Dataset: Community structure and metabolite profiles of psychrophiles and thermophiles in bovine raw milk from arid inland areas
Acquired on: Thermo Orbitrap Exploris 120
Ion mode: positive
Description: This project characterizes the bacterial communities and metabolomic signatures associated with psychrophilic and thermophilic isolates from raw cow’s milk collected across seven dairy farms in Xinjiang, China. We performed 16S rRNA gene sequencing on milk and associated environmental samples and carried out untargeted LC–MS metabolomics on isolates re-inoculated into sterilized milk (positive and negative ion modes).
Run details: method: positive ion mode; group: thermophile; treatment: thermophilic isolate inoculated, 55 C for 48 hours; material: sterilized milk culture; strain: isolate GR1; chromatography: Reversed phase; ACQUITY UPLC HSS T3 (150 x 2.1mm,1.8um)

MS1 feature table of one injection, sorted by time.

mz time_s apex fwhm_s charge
232.1913 303 4.5e4 2 -
376.8121 303 5.0e4 2 2
292.2280 303 5.1e4 3 -
406.3537 304 8.9e4 3 1
300.2539 304 6.0e4 2 2
301.1994 304 8.0e4 3 -
279.2174 304 4.5e4 3 -
307.1410 304 3.9e4 2 -
216.1600 305 2.4e5 2 1
238.1420 305 2.2e5 2 -
170.1180 305 7.3e4 2 -
376.2030 305 5.5e4 2 -
197.1541 305 4.5e4 5 -
251.2013 306 2.2e5 2 1
269.2119 306 1.1e5 3 1
179.1435 306 4.8e4 5 -
317.2803 306 3.8e4 2 -
190.1266 306 1.8e5 2 -
230.1756 306 4.9e4 3 -
235.1311 307 2.0e5 3 1
271.2752 307 5.4e4 3 -
442.3386 307 4.7e4 4 -
399.1636 307 4.4e4 3 -
243.2073 307 4.2e4 3 -
281.2117 307 3.9e4 2 -
112.5199 307 4.1e4 5 -
195.1384 307 1.7e5 4 1
427.4267 307 4.6e4 2 -
414.3377 308 1.2e5 2 1
173.1652 308 8.1e4 3 -
213.1491 308 6.4e4 4 -
284.2382 308 5.4e4 2 -
245.7338 308 5.1e4 6 -
213.1141 308 4.6e4 7 -
415.2028 308 1.2e5 2 1
297.2433 308 5.1e4 9 -
447.2937 308 3.9e4 4 -
451.1698 308 2.2e5 3 1
226.2536 308 2.1e5 2 1
411.1772 308 1.7e5 3 -
296.2568 308 1.7e5 2 1
100.0139 308 4.5e4 8 -
455.1651 308 4.5e4 2 -
359.2414 308 3.9e4 5 -
277.0953 308 3.8e4 2 -
301.2857 309 1.1e5 2 -
287.0921 309 6.7e4 2 -
240.2328 309 5.6e4 3 -
847.2999 309 5.0e4 4 -
234.1283 309 4.2e4 2 -
542.3410 309 3.9e4 11 -
324.4207 309 5.9e4 2 -
299.1108 309 2.2e5 3 1
337.1992 309 9.2e4 3 -
545.3716 309 4.4e4 2 -
286.9591 309 4.1e4 2 -
251.1642 309 3.9e4 8 -
195.0657 309 3.0e5 4 1
334.2961 309 2.9e5 2 1
344.2134 309 6.5e4 2 -
133.0287 309 5.1e4 4 -
401.2959 309 4.1e4 6 -
150.0270 309 3.9e4 6 -
231.1245 310 4.1e4 7 -
394.2878 310 3.9e4 3 -
455.3532 310 1.4e5 3 -
135.0444 310 4.7e4 4 -
145.9859 310 4.2e4 8 -
384.3095 310 2.9e5 3 1
232.2549 310 5.2e4 2 -
258.2070 310 4.6e4 3 -
110.5185 310 3.9e4 4 -
451.3307 311 8.9e4 3 -
240.1965 311 6.9e4 2 -
112.5197 311 4.9e4 3 -
399.1635 311 2.5e5 2 1
406.3537 311 2.4e5 3 1
428.3361 311 7.2e4 3 -
787.6703 311 5.4e4 6 -
186.2220 311 3.1e5 3 1
118.5279 311 9.1e4 124 -
394.2081 311 6.4e4 2 -
377.1816 311 5.4e4 2 -
192.1388 311 4.6e4 9 -
243.1595 311 4.3e4 2 -
137.0461 311 4.1e4 7 -
552.5076 311 3.8e4 5 -
582.3273 311 1.4e5 2 1
113.0170 311 9.9e4 13 -
360.2331 311 7.1e4 2 -
109.5218 311 6.8e4 4 -
288.3237 311 6.7e4 2 -
542.8428 311 5.1e4 4 -
695.4641 311 4.5e4 6 -
235.1698 311 3.9e4 10 -
282.2801 311 3.8e4 5 -
224.0922 312 2.0e5 4 -
271.2275 312 4.7e4 8 -
848.1016 312 3.8e4 2 -
163.1122 312 1.6e5 3 -
